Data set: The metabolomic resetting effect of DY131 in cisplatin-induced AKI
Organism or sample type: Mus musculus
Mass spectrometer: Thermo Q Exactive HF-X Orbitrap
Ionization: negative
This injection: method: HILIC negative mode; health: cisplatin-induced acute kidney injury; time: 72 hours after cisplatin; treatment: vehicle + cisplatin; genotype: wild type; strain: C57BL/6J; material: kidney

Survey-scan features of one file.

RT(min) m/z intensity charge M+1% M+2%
1.61 347.025 1.4e5 - - -
1.61 178.050 1.3e5 - - -
1.61 144.029 1.3e5 - - -
1.61 183.102 1.3e5 - - -
1.61 401.326 1.1e5 - - -
1.61 714.507 1.1e5 - - -
1.61 96.959 1.0e5 - - -
1.61 160.024 7.4e4 - - -
1.61 162.019 5.7e4 - - -
1.61 216.014 5.5e4 - - -
1.62 742.538 2.4e5 - - -
1.62 127.002 1.3e5 - - -
1.62 121.991 1.3e5 - - -
1.62 364.052 7.1e4 - - -
1.62 222.043 5.1e4 - - -
1.62 357.106 5.0e4 - - -
1.62 208.008 4.2e4 - - -
1.64 237.061 2.7e5 - - -
1.64 869.609 1.7e5 - - -
1.64 303.232 1.4e5 - - -
1.64 86.024 1.3e5 - - -
1.64 217.065 1.2e5 - - -
1.64 253.217 1.2e5 - - -
1.65 191.019 2.8e5 - - -
1.65 351.056 2.4e5 - - -
1.65 309.170 2.1e5 - - -
1.65 736.493 2.0e5 - - -
1.65 325.183 1.6e5 - - -
1.65 154.036 1.3e5 - - -
1.65 329.175 1.2e5 - - -
1.65 126.030 1.2e5 - - -
1.65 698.511 9.6e4 - - -
1.67 219.007 2.5e5 - - -
1.67 83.013 2.1e5 - - -
1.67 409.272 1.9e5 - - -
1.67 531.271 1.5e5 - - -
1.67 214.017 1.2e5 - - -
1.67 135.030 1.0e5 - - -
1.67 700.526 1.0e5 - - -
1.67 227.201 8.9e4 - - -
1.67 165.055 8.0e4 - - -
1.67 209.045 6.9e4 - - -
1.67 312.171 6.4e4 - - -
1.67 254.176 4.6e4 - - -
1.67 221.154 4.5e4 - - -
1.68 187.133 2.1e5 - - -
1.68 199.060 1.8e5 - - -
1.68 242.122 8.0e4 - - -
1.68 284.992 5.8e4 - - -
1.70 75.007 2.8e5 - - -
1.70 244.137 2.2e5 - - -
1.71 169.086 9.9e4 - - -
1.73 310.174 3.0e4 - - -
1.74 224.059 1.8e5 - - -
1.74 239.077 5.5e4 - - -
1.74 228.990 4.1e4 - - -
1.74 245.140 3.6e4 - - -
1.74 209.117 3.4e4 - - -
1.74 170.008 3.3e4 - - -
1.76 294.046 3.3e4 - - -
1.77 236.023 6.3e4 - - -
1.79 130.930 5.6e4 - - -
1.79 78.918 3.6e4 - - -
1.80 270.976 7.2e4 - - -
1.80 185.081 7.0e4 - - -
1.80 894.619 5.3e4 - - -
1.82 329.030 1.5e5 - - -
1.82 802.594 7.0e4 - - -
1.83 827.598 8.2e4 - - -
1.83 776.558 6.8e4 - - -
1.83 725.530 6.3e4 - - -
1.83 264.981 4.1e4 - - -
1.85 96.008 1.3e5 - - -
1.85 202.026 1.1e5 - - -
1.85 331.078 4.2e4 - - -
1.85 149.986 3.3e4 - - -
1.85 256.031 2.8e4 - - -
1.86 94.029 7.4e4 - - -
1.86 109.941 6.8e4 - - -
1.86 309.058 6.5e4 - - -
1.86 353.084 3.0e4 - - -
1.86 250.986 2.2e4 - - -
1.88 170.996 1.5e5 - - -
1.88 263.043 6.1e4 - - -
1.88 92.024 5.2e4 - - -
1.88 828.607 4.4e4 - - -
1.89 184.061 9.9e4 - - -
1.89 122.023 7.9e4 - - -
1.89 290.063 4.7e4 - - -
1.89 339.199 4.0e4 - - -
1.89 186.076 2.9e4 - - -
1.89 401.083 2.4e4 - - -
1.91 279.101 1.8e5 - - -
1.91 208.013 3.0e4 - - -
1.92 93.008 7.1e4 - - -
1.92 107.049 3.8e4 - - -
1.94 437.073 1.3e5 - - -
1.94 187.036 1.1e5 - - -
1.94 323.019 3.6e4 - - -
1.94 250.144 3.2e4 - - -
1.94 930.572 2.1e4 - - -
1.97 768.544 1.5e5 - - -
1.98 242.175 1.9e5 1 14 -
1.98 436.077 5.0e4 - - -
2.00 165.054 1.5e5 - - -
2.00 83.024 1.3e5 - - -
2.00 213.112 5.9e4 - - -
2.00 326.187 3.7e4 - - -
2.00 158.910 3.0e4 - - -
2.03 195.087 2.4e5 - - -
2.03 135.065 1.9e5 - - -
2.03 179.034 1.7e5 - - -
2.03 178.050 6.2e4 - - -
2.03 208.984 4.0e4 - - -
2.03 199.169 4.0e4 - - -
2.03 197.031 3.4e4 - - -
2.03 467.084 2.4e4 - - -
2.04 180.033 2.6e5 - - -
2.04 814.558 8.1e4 - - -
2.04 227.201 3.0e4 - - -
2.06 241.012 8.2e4 - - -
2.06 149.968 6.6e4 - - -
2.06 210.149 5.8e4 - - -
2.06 476.278 4.2e4 - - -
2.09 393.049 2.7e5 1 17 -
2.09 164.020 1.0e5 - - -
2.10 736.493 8.3e4 - - -
2.10 225.149 7.2e4 - - -
2.10 250.056 6.0e4 - - -
2.10 206.154 5.4e4 - - -
2.10 156.000 5.4e4 - - -
2.10 481.257 4.7e4 - - -
2.10 230.121 4.1e4 - - -
2.10 482.120 3.6e4 - - -
2.12 794.580 4.6e4 - - -
2.12 265.075 3.4e4 - - -
2.13 169.086 4.0e4 - - -
2.13 90.027 3.1e4 - - -
2.13 78.918 2.8e4 - - -
2.15 508.275 2.2e5 - - -
2.15 846.618 1.1e5 - - -
2.15 201.024 8.0e4 - - -
2.16 469.100 5.3e4 - - -
2.16 299.070 4.9e4 - - -
2.16 698.512 4.9e4 - - -
2.16 955.569 3.0e4 - - -
2.18 97.003 2.6e5 - - -
2.18 177.980 1.3e5 - - -
2.18 206.012 7.3e4 - - -
2.18 222.914 3.1e4 - - -
2.19 172.035 2.0e5 - - -
2.19 130.013 1.6e5 - - -
2.19 153.472 7.0e4 - - -
2.19 110.024 5.4e4 - - -
2.21 183.015 2.9e5 - - -
2.21 93.972 1.5e5 - - -
2.21 160.039 4.2e4 - - -
2.21 280.236 3.1e4 - - -
2.22 156.065 4.3e4 - - -
2.22 249.062 3.1e4 - - -
2.24 843.594 2.7e5 - - -
2.24 238.075 2.5e5 - - -
2.24 164.020 8.2e4 - - -
2.24 173.117 8.1e4 - - -
2.24 275.051 8.0e4 - - -
2.24 306.065 6.5e4 - - -
2.24 744.549 5.0e4 - - -
2.24 167.969 2.5e4 - - -
2.25 278.052 1.8e5 - - -
2.25 157.122 1.6e5 - - -
2.25 207.044 9.8e4 - - -
2.25 250.056 6.5e4 - - -
2.25 279.035 6.5e4 - - -
2.25 227.201 3.8e4 - - -
2.27 803.601 6.4e4 - - -
2.27 698.512 4.5e4 - - -
2.28 197.012 3.5e4 - - -
2.28 293.051 3.3e4 - - -
2.28 481.257 3.0e4 - - -
2.30 214.035 4.0e4 - - -
2.30 931.571 3.9e4 - - -
2.31 845.610 2.7e5 - - -
2.31 112.003 2.1e5 - - -
2.31 261.007 1.6e5 - - -
2.31 80.964 9.8e4 - - -
2.31 357.112 5.0e4 - - -
2.31 381.078 4.1e4 - - -
2.33 158.910 3.2e4 - - -
2.34 790.561 1.5e5 1 50 -
2.34 191.978 4.5e4 - - -
2.34 303.002 3.3e4 - - -
2.36 226.012 1.7e5 - - -
2.36 802.595 1.2e5 - - -
2.36 118.013 6.3e4 - - -
2.36 162.040 4.3e4 - - -
2.38 265.086 1.5e5 - - -
2.38 179.037 1.2e5 - - -
2.38 121.991 8.7e4 - - -
2.38 206.012 5.9e4 - - -
2.38 423.060 5.7e4 - - -
2.39 187.097 1.1e5 - - -
2.39 743.543 9.7e4 - - -
2.39 322.114 5.6e4 - - -
2.39 930.570 4.3e4 - - -
2.41 164.001 9.1e4 - - -
2.41 364.052 8.0e4 - - -
2.41 144.029 7.5e4 - - -
2.41 126.030 7.3e4 - - -
2.41 207.050 5.2e4 - - -
2.41 213.016 3.9e4 - - -
2.41 234.975 3.3e4 - - -
2.41 227.201 3.3e4 - - -
2.41 351.056 3.1e4 - - -
2.42 714.506 1.6e5 1 46 -
2.42 716.521 6.4e4 - - -
2.42 258.025 4.4e4 - - -
2.42 725.533 2.7e4 - - -
2.42 262.056 2.6e4 - - -
2.42 468.859 2.4e4 - - -
2.44 88.003 2.4e5 - - -
2.44 820.600 1.1e5 - - -
2.44 97.039 9.6e4 - - -
2.44 125.034 9.2e4 - - -
2.44 92.024 6.4e4 - - -
2.44 511.303 6.3e4 - - -
2.44 254.176 6.0e4 - - -
2.44 282.252 3.1e4 - - -
2.45 100.011 7.2e4 - - -
2.45 605.405 3.0e4 - - -
2.47 182.012 1.5e5 - - -
2.47 215.001 7.9e4 - - -
2.47 224.059 6.1e4 - - -
2.47 185.045 5.3e4 - - -
2.48 794.582 9.6e4 - - -
2.48 156.000 6.2e4 - - -
2.48 468.104 3.1e4 - - -
2.50 253.031 8.6e4 - - -
2.50 248.079 4.9e4 - - -
2.50 470.855 3.3e4 - - -
2.51 144.001 7.3e4 - - -
2.51 258.044 5.9e4 - - -
2.51 196.010 3.0e4 - - -
2.53 256.192 1.0e5 - - -
2.54 257.077 2.2e5 - - -
2.54 379.070 1.1e5 - - -
2.54 276.036 6.9e4 - - -
2.54 228.009 6.9e4 - - -
2.54 419.063 3.9e4 - - -
2.56 226.996 1.8e5 - - -
2.56 254.015 1.4e5 - - -
2.56 156.990 1.3e5 - - -
2.56 139.001 1.2e5 - - -
2.56 169.016 9.8e4 - - -
2.56 251.078 9.5e4 - - -
2.56 178.050 5.6e4 - - -
2.57 71.013 2.0e5 - - -
2.57 121.998 1.7e5 - - -
2.57 558.290 5.1e4 - - -
2.59 189.052 1.5e5 - - -
2.59 84.008 1.5e5 - - -
2.59 737.475 7.8e4 - - -
2.59 234.061 7.6e4 - - -
2.59 299.098 6.6e4 - - -
2.59 90.026 5.9e4 - - -
2.59 355.099 4.1e4 - - -
2.60 185.021 2.0e5 - - -
2.60 437.074 1.5e5 - - -
2.60 110.071 7.7e4 - - -
2.62 784.519 6.9e4 - - -
2.62 476.278 6.0e4 - - -
2.63 150.048 1.8e5 - - -
2.63 363.075 1.0e5 - - -
2.63 234.080 9.6e4 - - -
2.65 226.144 1.5e5 - - -
2.65 96.975 1.4e5 - - -
2.65 169.007 7.2e4 - - -
2.66 916.571 8.9e4 - - -
2.66 263.070 8.5e4 - - -
2.66 81.952 8.3e4 - - -
2.66 942.588 7.7e4 - - -
2.68 267.108 1.6e5 - - -
2.68 250.144 9.3e4 - - -
2.69 166.050 6.4e4 - - -
2.71 228.160 1.6e5 - - -
2.71 165.018 1.5e5 - - -
2.71 154.036 1.2e5 - - -
2.71 139.937 7.8e4 - - -
2.72 220.064 1.0e5 - - -
2.72 224.129 4.4e4 - - -
2.74 115.039 1.8e5 - - -
2.74 245.093 1.3e5 - - -
2.74 308.098 8.7e4 - - -
2.74 83.024 7.0e4 - - -
2.74 170.020 4.2e4 - - -
2.75 214.107 4.6e4 - - -
2.77 187.087 6.9e4 - - -
2.77 138.969 5.6e4 - - -
2.78 726.542 1.6e5 - - -
2.78 822.565 1.3e5 - - -
2.78 481.257 1.1e5 - - -
2.80 895.625 9.9e4 - - -
2.80 222.113 7.7e4 - - -
2.80 275.052 4.8e4 - - -
2.80 295.103 4.5e4 - - -
2.81 128.034 2.0e5 - - -
2.81 479.277 1.1e5 - - -
2.81 172.024 8.0e4 - - -
2.81 300.920 6.3e4 - - -
2.81 234.975 4.2e4 - - -
2.83 698.511 2.8e5 1 38 -
2.83 700.527 2.8e5 1 46 -
2.83 85.003 1.5e5 - - -
2.83 207.051 7.9e4 - - -
2.83 148.039 6.7e4 - - -
2.83 189.003 4.0e4 - - -
2.83 451.246 3.6e4 - - -
2.84 190.035 2.7e5 - - -
2.84 804.612 2.1e5 - - -
2.84 251.070 1.2e5 - - -
2.87 1010.607 1.3e5 - - -
2.90 355.089 1.9e5 - - -
2.90 319.078 1.5e5 - - -
2.90 1028.651 9.9e4 - - -
2.90 442.182 8.3e4 - - -
2.92 191.978 1.6e5 - - -
2.92 420.053 1.5e5 - - -
2.92 333.093 1.2e5 - - -
2.92 455.177 1.1e5 - - -
2.92 783.517 8.8e4 - - -
2.92 158.060 7.4e4 - - -
2.92 105.018 6.9e4 - - -
2.93 347.072 2.3e5 - - -
2.93 465.098 2.3e5 - - -
2.93 448.136 1.7e5 - - -
2.93 297.152 1.6e5 - - -
2.93 497.287 1.5e5 - - -
2.93 289.067 1.4e5 - - -
2.93 378.117 1.1e5 - - -
2.95 164.034 2.2e5 - - -
2.95 469.099 1.9e5 - - -
2.95 96.959 1.3e5 - - -
2.95 401.050 1.0e5 - - -
2.96 410.087 1.2e5 - - -
2.96 592.363 1.1e5 2 94 -
2.96 235.973 9.1e4 - - -
2.96 156.000 5.4e4 - - -
2.98 723.477 2.3e5 2 93 -
2.98 149.995 2.2e5 - - -
2.98 114.018 2.1e5 - - -
2.98 131.993 1.2e5 - - -
2.99 100.003 1.4e5 - - -
3.01 241.011 1.2e5 - - -
3.01 288.054 1.2e5 - - -
3.02 450.205 2.3e5 - - -
3.02 794.547 1.9e5 - - -
3.02 185.021 8.7e4 - - -
3.05 112.987 2.9e5 - - -
3.05 192.989 1.7e5 - - -
3.05 132.867 1.3e5 - - -
3.05 816.529 1.1e5 - - -
3.05 793.532 9.7e4 - - -
3.05 796.544 8.5e4 - - -
3.07 266.089 2.2e5 - - -
3.08 826.550 1.2e5 - - -
3.09 327.181 2.2e5 - - -
3.09 210.982 1.6e5 - - -
3.09 245.092 1.4e5 - - -
3.09 840.531 1.4e5 - - -
3.09 201.033 1.3e5 - - -
3.09 176.034 1.0e5 - - -
3.11 329.085 2.0e5 - - -
3.11 197.092 1.9e5 - - -
3.11 199.037 1.6e5 - - -
3.12 148.863 2.7e5 - - -
3.12 96.921 2.1e5 - - -
3.12 164.838 1.6e5 - - -
3.14 123.901 2.3e5 - - -
3.14 206.048 1.6e5 - - -
3.14 162.841 1.4e5 - - -
3.14 163.839 1.4e5 - - -
3.15 214.107 2.9e5 - - -
3.15 193.978 2.6e5 - - -
3.15 362.072 1.8e5 - - -
3.15 361.202 1.5e5 - - -
3.15 165.836 1.4e5 - - -
3.15 329.482 5.8e4 - - -
3.17 499.655 5.7e4 - - -
3.17 462.988 5.4e4 - - -
3.17 157.907 4.2e4 - - -
3.17 693.333 2.7e4 - - -
3.18 87.971 2.8e5 - - -
3.18 89.968 1.9e5 - - -
3.18 144.969 1.7e5 - - -
3.18 125.945 1.6e5 - - -
3.18 72.942 1.3e5 - - -
3.18 838.006 6.4e4 - - -
3.18 264.073 5.7e4 - - -
3.18 838.670 4.8e4 - - -
3.20 132.867 2.2e5 - - -
3.20 145.991 1.9e5 - - -
